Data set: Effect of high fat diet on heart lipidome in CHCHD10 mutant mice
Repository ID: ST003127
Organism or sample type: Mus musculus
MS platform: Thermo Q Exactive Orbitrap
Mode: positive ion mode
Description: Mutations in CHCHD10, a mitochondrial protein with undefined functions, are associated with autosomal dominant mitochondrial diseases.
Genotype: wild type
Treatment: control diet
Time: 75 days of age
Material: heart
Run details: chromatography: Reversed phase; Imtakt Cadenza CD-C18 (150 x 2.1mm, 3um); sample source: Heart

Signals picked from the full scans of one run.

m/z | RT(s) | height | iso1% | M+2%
895.7138 | 1461 | 3.1e6 | 65 | -
941.8297 | 1461 | 2.7e6 | - | -
870.7520 | 1461 | 2.5e6 | 62 | -
1002.8467 | 1461 | 2.2e6 | - | -
599.5024 | 1461 | 2.1e6 | - | -
931.7710 | 1462 | 4.0e6 | 46 | -
896.7683 | 1462 | 3.5e6 | 51 | -
1010.9075 | 1462 | 3.2e6 | - | -
948.7990 | 1462 | 2.9e6 | - | -
923.7874 | 1462 | 2.8e6 | - | -
940.8305 | 1462 | 2.1e6 | - | -
996.8942 | 1462 | 1.9e6 | - | -
845.7406 | 1462 | 1.5e6 | - | -
810.6000 | 1464 | 6.0e6 | - | -
788.6155 | 1464 | 3.7e6 | - | -
923.7441 | 1465 | 2.4e6 | - | -
943.8438 | 1466 | 4.2e6 | - | -
883.7606 | 1466 | 3.9e6 | - | -
860.7737 | 1466 | 3.7e6 | - | -
885.7895 | 1467 | 5.3e6 | 71 | 24
949.8872 | 1467 | 3.3e6 | - | -
833.7586 | 1476 | 6.1e6 | 30 | -
894.8456 | 1477 | 5.6e6 | - | -
576.5059 | 1477 | 3.7e6 | - | -
923.8716 | 1477 | 1.8e6 | - | -
821.7413 | 1479 | 6.3e6 | - | -
794.7218 | 1479 | 4.0e6 | 72 | -
897.7287 | 1479 | 3.4e6 | - | -
601.5183 | 1480 | 3.6e6 | - | -
829.7977 | 1480 | 2.9e6 | - | -
870.7544 | 1480 | 2.3e6 | - | -
897.7724 | 1480 | 1.9e6 | - | -
895.8494 | 1480 | 1.8e6 | - | -
796.7365 | 1482 | 5.5e6 | 45 | -
871.7146 | 1482 | 3.1e6 | 59 | -
924.7505 | 1482 | 1.8e6 | - | -
910.8206 | 1482 | 1.7e6 | - | -
863.7877 | 1483 | 2.2e6 | - | -
933.7868 | 1483 | 1.9e6 | - | -
591.5341 | 1483 | 1.7e6 | - | -
924.7985 | 1484 | 3.9e6 | 54 | -
942.8461 | 1484 | 3.6e6 | 80 | -
896.7725 | 1484 | 2.5e6 | - | -
853.7251 | 1484 | 2.1e6 | 52 | -
895.7698 | 1484 | 1.9e6 | - | -
922.7849 | 1484 | 1.6e6 | 76 | -
599.5028 | 1484 | 1.4e6 | - | -
830.8004 | 1484 | 1.2e6 | - | -
808.7733 | 1485 | 1.3e6 | - | -
948.8008 | 1485 | 1.2e6 | - | -
860.8073 | 1486 | 3.6e6 | 54 | -
834.7888 | 1486 | 2.7e6 | 74 | -
935.8018 | 1488 | 5.2e6 | 56 | -
1000.9246 | 1488 | 5.2e6 | 54 | -
887.8052 | 1489 | 5.0e6 | - | -
631.5643 | 1489 | 4.0e6 | 33 | -
925.7588 | 1489 | 3.6e6 | 88 | -
888.8046 | 1494 | 5.1e6 | - | -
861.7900 | 1494 | 3.4e6 | - | -
900.7493 | 1494 | 2.9e6 | - | -
937.8949 | 1495 | 3.8e6 | - | -
531.4072 | 1495 | 2.8e6 | 25 | -
922.8754 | 1496 | 6.1e6 | - | -
965.9168 | 1496 | 3.8e6 | - | -
1016.8949 | 1496 | 2.7e6 | - | -
581.5401 | 1496 | 1.8e6 | - | -
927.7670 | 1496 | 1.4e6 | - | -
899.7434 | 1499 | 5.6e6 | - | -
982.8734 | 1499 | 2.7e6 | - | -
901.7542 | 1499 | 1.6e6 | - | -
810.5991 | 1499 | 1.5e6 | - | -
925.8059 | 1499 | 1.1e6 | - | -
826.7743 | 1500 | 1.9e6 | - | -
886.8220 | 1500 | 1.3e6 | - | -
836.7681 | 1500 | 1.0e6 | - | -
898.7851 | 1501 | 3.2e6 | - | -
860.8069 | 1501 | 2.9e6 | - | -
952.8307 | 1501 | 1.5e6 | 53 | -
917.8314 | 1501 | 1.5e6 | - | -
1130.0109 | 1501 | 1.4e6 | - | -
971.8820 | 1501 | 1.3e6 | - | -
666.6172 | 1502 | 1.6e6 | 64 | -
829.7979 | 1502 | 1.6e6 | - | -
370.3545 | 1502 | 1.4e6 | - | -
599.5024 | 1502 | 1.2e6 | - | -
1008.8909 | 1502 | 1.1e6 | - | -
912.8349 | 1502 | 1.1e6 | - | -
1155.0248 | 1502 | 9.8e5 | - | -
980.8610 | 1502 | 7.5e5 | - | -
870.7540 | 1502 | 6.9e5 | - | -
834.7555 | 1502 | 3.4e5 | - | -
834.7890 | 1503 | 2.0e6 | 62 | -
857.7532 | 1503 | 1.7e6 | 72 | -
897.7847 | 1503 | 1.4e6 | - | -
764.5736 | 1503 | 1.3e6 | - | -
923.7988 | 1503 | 1.1e6 | - | -
838.7833 | 1503 | 6.4e5 | - | -
1076.9764 | 1503 | 6.3e5 | - | -
338.3414 | 1503 | 5.5e5 | - | -
866.8143 | 1505 | 2.8e6 | 72 | 21
927.8178 | 1505 | 1.2e6 | - | -
897.7282 | 1505 | 1.1e6 | - | -
950.8174 | 1505 | 8.7e5 | - | -
896.7711 | 1505 | 6.5e5 | - | -
818.7214 | 1505 | 6.2e5 | - | -
844.7365 | 1505 | 5.2e5 | - | -
676.9987 | 1505 | 5.0e5 | - | -
798.7429 | 1505 | 5.0e5 | - | -
619.5645 | 1505 | 2.7e5 | - | -
907.7738 | 1506 | 3.4e6 | - | -
924.7992 | 1506 | 1.6e6 | - | -
1102.9948 | 1506 | 1.0e6 | 80 | -
888.8368 | 1507 | 3.2e6 | 67 | -
589.5551 | 1507 | 1.2e6 | - | -
867.7774 | 1507 | 8.7e5 | - | -
914.8513 | 1507 | 7.8e5 | - | -
1028.9569 | 1507 | 6.2e5 | - | -
845.7966 | 1507 | 5.7e5 | 41 | -
969.7550 | 1507 | 4.1e5 | - | -
563.5392 | 1508 | 3.3e6 | 29 | -
872.7196 | 1508 | 7.0e5 | - | -
841.7613 | 1508 | 6.7e5 | - | -
895.7127 | 1508 | 5.0e5 | - | -
984.8931 | 1509 | 6.2e6 | 71 | -
537.5236 | 1509 | 2.3e6 | 29 | -
963.8348 | 1509 | 1.5e6 | - | -
990.8832 | 1509 | 1.0e6 | 60 | -
1042.9724 | 1509 | 7.2e5 | - | -
600.5057 | 1509 | 5.3e5 | - | -
1016.9556 | 1511 | 4.3e6 | 68 | 21
1002.9402 | 1511 | 2.8e6 | 81 | -
953.7907 | 1511 | 1.6e6 | 65 | -
810.7897 | 1511 | 1.5e6 | - | -
811.7942 | 1511 | 1.3e6 | - | -
797.7405 | 1511 | 1.2e6 | - | -
631.5648 | 1511 | 1.0e6 | 52 | -
768.5534 | 1511 | 5.9e5 | - | -
633.5808 | 1512 | 2.1e6 | 43 | -
964.8675 | 1512 | 1.6e6 | 94 | -
737.0570 | 1512 | 8.6e5 | - | -
811.6037 | 1512 | 7.7e5 | - | -
793.5562 | 1512 | 3.8e5 | - | -
341.3046 | 1512 | 2.7e5 | - | -
748.5274 | 1512 | 2.5e5 | - | -
607.5656 | 1513 | 5.8e6 | 46 | -
371.3153 | 1513 | 4.5e6 | 28 | -
907.7752 | 1513 | 4.1e6 | - | -
806.5673 | 1513 | 9.9e5 | 56 | -
889.8049 | 1513 | 7.7e5 | - | -
661.9517 | 1513 | 6.0e5 | - | -
736.0615 | 1513 | 5.9e5 | - | -
930.7782 | 1513 | 2.5e5 | - | -
927.7753 | 1514 | 4.8e6 | 65 | 28
834.6001 | 1514 | 1.5e6 | - | -
1106.0111 | 1514 | 9.2e5 | 56 | -
788.6157 | 1514 | 8.3e5 | - | -
1077.9076 | 1514 | 7.4e5 | - | -
996.7791 | 1515 | 1.5e6 | 59 | -
886.7884 | 1515 | 1.3e6 | - | -
965.9250 | 1515 | 1.3e6 | - | -
940.8672 | 1515 | 9.1e5 | - | -
951.9109 | 1515 | 8.8e5 | - | -
948.8000 | 1515 | 5.0e5 | - | -
1131.0241 | 1517 | 2.0e6 | 80 | -
1157.0392 | 1517 | 1.7e6 | 72 | -
1183.0566 | 1517 | 8.3e5 | 58 | -
1044.9249 | 1517 | 5.3e5 | - | -
768.7024 | 1517 | 3.6e5 | - | -
765.5771 | 1518 | 9.4e5 | - | -
966.8796 | 1518 | 9.1e5 | - | -
1127.0592 | 1518 | 8.3e5 | 100 | -
1010.9084 | 1518 | 7.5e5 | 81 | -
388.3418 | 1518 | 7.2e5 | - | -
1036.9260 | 1518 | 5.3e5 | - | -
786.6003 | 1518 | 4.7e5 | - | -
877.7168 | 1518 | 3.3e5 | - | -
901.7607 | 1518 | 2.6e5 | - | -
973.8976 | 1519 | 2.5e6 | - | -
663.4535 | 1519 | 1.3e6 | - | -
1105.0088 | 1519 | 1.2e6 | - | -
792.5522 | 1519 | 7.8e5 | - | -
951.8286 | 1519 | 7.1e5 | - | -
968.7470 | 1519 | 5.3e5 | - | -
941.8702 | 1519 | 5.1e5 | - | -
738.0582 | 1519 | 4.7e5 | - | -
664.9453 | 1519 | 4.4e5 | - | -
676.9997 | 1519 | 4.3e5 | - | -
915.8144 | 1519 | 4.2e5 | - | -
955.8502 | 1519 | 3.7e5 | - | -
897.7290 | 1520 | 1.2e6 | - | -
760.5830 | 1520 | 7.8e5 | - | -
835.6038 | 1520 | 5.9e5 | - | -
869.6984 | 1520 | 4.8e5 | 58 | -
618.5126 | 1520 | 4.3e5 | - | -
825.6923 | 1520 | 3.4e5 | - | -
843.6836 | 1520 | 2.8e5 | - | -
827.7091 | 1521 | 1.3e6 | 61 | -
877.7311 | 1521 | 4.2e5 | - | -
550.4910 | 1521 | 3.7e5 | - | -
897.7731 | 1521 | 3.6e5 | - | -
